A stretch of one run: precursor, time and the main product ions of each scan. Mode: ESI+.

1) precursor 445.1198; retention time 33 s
<MZ>90.9763 158.9637 172.9790 218.8952 226.9515 240.9027 240.9682 241.2361 262.8853 308.8885 322.9115 376.8857 427.7069</MZ>
<y>100.0 58.1 14.6 7.9 9.1 14.0 4.4 5.9 6.0 4.1 70.6 31.6 4.0</y>

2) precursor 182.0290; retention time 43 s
<MZ>144.9971 159.0128 173.0285 182.0286</MZ>
<y>9.4 100.0 21.5 4.8</y>

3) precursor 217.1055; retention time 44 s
<MZ>59.0293 147.0792 162.8769 162.9901 163.0379 175.0742 175.1110 181.9948 186.9675 193.8891 193.9949 199.0737 199.1104 202.9627 207.9037 211.8984 212.0065 217.1033</MZ>
<y>1.2 1.5 1.5 1.3 1.6 2.5 1.5 1.6 2.8 13.2 2.3 3.9 2.4 4.8 3.6 2.9 5.3 100.0</y>

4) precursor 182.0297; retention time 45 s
<MZ>130.9815 144.9970 159.0126 168.0128 173.0282</MZ>
<y>4.4 9.1 100.0 4.5 17.8</y>

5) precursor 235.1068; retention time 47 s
<MZ>111.0531 113.9634 131.9737 145.9895 151.0385 217.1585 235.1057</MZ>
<y>17.8 5.2 9.9 3.1 45.7 1.8 100.0</y>

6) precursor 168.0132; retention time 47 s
<MZ>123.9731 130.9812 144.9970 153.9976 159.0126 168.0129</MZ>
<y>8.1 17.0 100.0 4.3 24.9 10.5</y>

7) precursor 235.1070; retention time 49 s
<MZ>111.0532 113.9632 131.9739 151.0386 235.1059</MZ>
<y>17.4 2.9 4.6 48.4 100.0</y>

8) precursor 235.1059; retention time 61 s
<MZ>111.0532 131.9743 151.0387 207.0532 225.0645 235.1059</MZ>
<y>14.0 2.1 45.5 6.8 1.8 100.0</y>

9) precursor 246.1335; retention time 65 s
<MZ>66.0480 126.0543 138.0545 200.0502 202.0862 228.1587 229.0695 246.1310</MZ>
<y>26.0 28.8 66.1 41.4 26.6 30.1 25.5 100.0</y>

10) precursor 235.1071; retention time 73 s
<MZ>111.0532 151.0386 217.0115 235.1057</MZ>
<y>15.2 42.5 1.7 100.0</y>

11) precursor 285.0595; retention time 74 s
<MZ>51.9291 64.0063 64.0238 195.0623 197.0429 205.8858 207.8891 223.0574 225.0378 241.0660 243.1351 262.0060 267.0470 267.1371 285.0572</MZ>
<y>2.1 2.0 2.3 4.6 2.3 2.1 2.5 4.2 2.5 2.4 2.4 3.5 10.3 5.9 100.0</y>

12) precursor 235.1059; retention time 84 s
<MZ>111.0534 151.0387 217.0132 235.1060</MZ>
<y>13.1 42.7 4.1 100.0</y>

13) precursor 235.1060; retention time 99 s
<MZ>111.0534 151.0388 217.0133 217.0982 235.1062</MZ>
<y>16.8 42.1 4.0 1.7 100.0</y>

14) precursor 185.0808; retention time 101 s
<MZ>72.0807 78.9585 81.0332 83.0487 84.9801 93.0694 95.0488 95.0849 97.0644 99.0435 106.8581 109.0644 111.0435 121.0641 123.0796 125.0229 125.0596 126.0904 127.0389 129.0690 133.1357 139.0380 139.0753 149.0122 149.0597 153.0181 157.0495 157.0636 167.0330 167.0698 167.1185 168.1022 171.0276 185.0829</MZ>
<y>12.1 5.8 9.6 5.5 5.5 10.7 11.3 6.0 16.8 6.4 5.1 8.6 11.3 19.3 15.3 22.7 31.8 6.1 6.3 13.9 6.4 15.8 54.4 6.7 23.0 11.0 6.5 6.7 11.0 60.9 6.0 5.5 6.0 100.0</y>

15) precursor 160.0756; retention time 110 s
<MZ>142.1225 160.0754</MZ>
<y>0.8 100.0</y>

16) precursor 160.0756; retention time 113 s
<MZ>142.1228 160.0754</MZ>
<y>0.5 100.0</y>

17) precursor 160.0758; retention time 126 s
<MZ>100.1114 160.0754</MZ>
<y>0.6 100.0</y>

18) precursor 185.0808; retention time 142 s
<MZ>85.0285 95.0492 95.0851 97.0645 107.0493 111.0438 111.0802 113.0592 113.1077 121.0642 123.0805 125.0230 125.0593 125.0959 127.0388 129.0335 129.0696 133.0040 135.0438 139.0391 139.0750 139.1228 141.0545 143.0699 149.0591 153.0176 153.0545 157.0283 157.0495 157.0646 157.0861 167.0697 167.1061 171.0285 175.0390 185.0839</MZ>
<y>4.1 8.0 4.4 12.6 4.7 25.1 5.5 3.1 4.2 12.7 3.9 7.3 66.7 5.1 6.1 7.1 5.3 3.9 7.1 6.0 46.1 7.5 9.6 9.9 15.2 6.2 14.2 7.8 3.9 8.9 4.1 50.4 5.5 4.0 4.6 100.0</y>

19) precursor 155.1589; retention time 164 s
<MZ>91.0539 92.0601 121.0978 155.1589</MZ>
<y>15.5 27.0 73.1 100.0</y>

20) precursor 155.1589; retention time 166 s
<MZ>91.0539 92.0602 121.0978 155.1589</MZ>
<y>16.1 27.3 72.7 100.0</y>

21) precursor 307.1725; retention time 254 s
<MZ>185.1362 186.1395 307.1728</MZ>
<y>100.0 8.2 74.6</y>

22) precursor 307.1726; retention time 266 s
<MZ>185.1362 186.1396 307.1731</MZ>
<y>100.0 7.0 84.7</y>

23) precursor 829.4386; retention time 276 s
<MZ>61.0150 109.9463 135.1438 153.8559 237.2797 382.0935 394.2717 417.2013 435.2166 470.7603 486.2662 493.2575 550.3821 558.5204 568.7108 611.8898 616.8649 621.9623 699.4435 829.4361</MZ>
<y>5.6 5.0 4.8 5.3 5.1 5.3 7.2 6.1 14.7 6.0 5.1 29.3 5.5 5.4 5.8 5.3 5.2 5.2 8.5 100.0</y>

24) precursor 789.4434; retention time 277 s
<MZ>789.4431 789.5666 789.6250</MZ>
<y>100.0 3.6 3.4</y>

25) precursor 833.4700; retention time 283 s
<MZ>833.4689</MZ>
<y>100.0</y>

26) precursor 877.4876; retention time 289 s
<MZ>140.8511 326.7461 877.4951</MZ>
<y>0.6 0.5 100.0</y>

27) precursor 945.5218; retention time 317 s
<MZ>417.2068 435.2184 475.2521 493.2606 494.2609 533.2911 551.3023 552.3057 945.5206</MZ>
<y>3.1 8.0 18.7 44.8 3.7 12.5 22.5 2.5 100.0</y>

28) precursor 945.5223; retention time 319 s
<MZ>416.2928 417.2054 435.2195 475.2493 493.2601 494.2599 533.2913 551.3019 609.3309 945.5217</MZ>
<y>3.0 2.8 8.1 18.0 43.1 4.8 13.1 29.9 2.7 100.0</y>

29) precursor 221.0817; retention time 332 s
<MZ>119.0489 149.0594 159.0804 161.0595 161.0958 175.1115 179.0701 179.1062 193.0860 203.1064 203.1426 221.0805</MZ>
<y>22.8 1.1 1.0 7.9 2.0 1.6 2.3 1.1 1.0 2.4 1.2 100.0</y>

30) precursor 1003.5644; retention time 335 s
<MZ>61.9642 97.9086 103.0393 117.0548 119.0266 119.8834 159.9922 207.8573 207.8756 239.3025 418.2073 475.2514 493.2622 509.8835 518.5839 533.2939 534.2959 551.3018 552.3033 567.9233 591.3338 609.3422 691.2087 734.6292 939.6074 1003.5638</MZ>
<y>2.5 2.6 5.3 8.1 2.0 2.2 2.4 2.1 2.3 2.1 2.6 8.5 22.6 2.3 2.5 17.7 2.3 31.8 4.7 2.4 2.6 7.6 2.7 2.3 2.3 100.0</y>

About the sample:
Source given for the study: environmental samples
Instrument: LTQ Orbitrap Elite
Setting: coastal air
Material: aerosol
Latitude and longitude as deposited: 32.54 N, 117.12 W
Site: Border Field
Method: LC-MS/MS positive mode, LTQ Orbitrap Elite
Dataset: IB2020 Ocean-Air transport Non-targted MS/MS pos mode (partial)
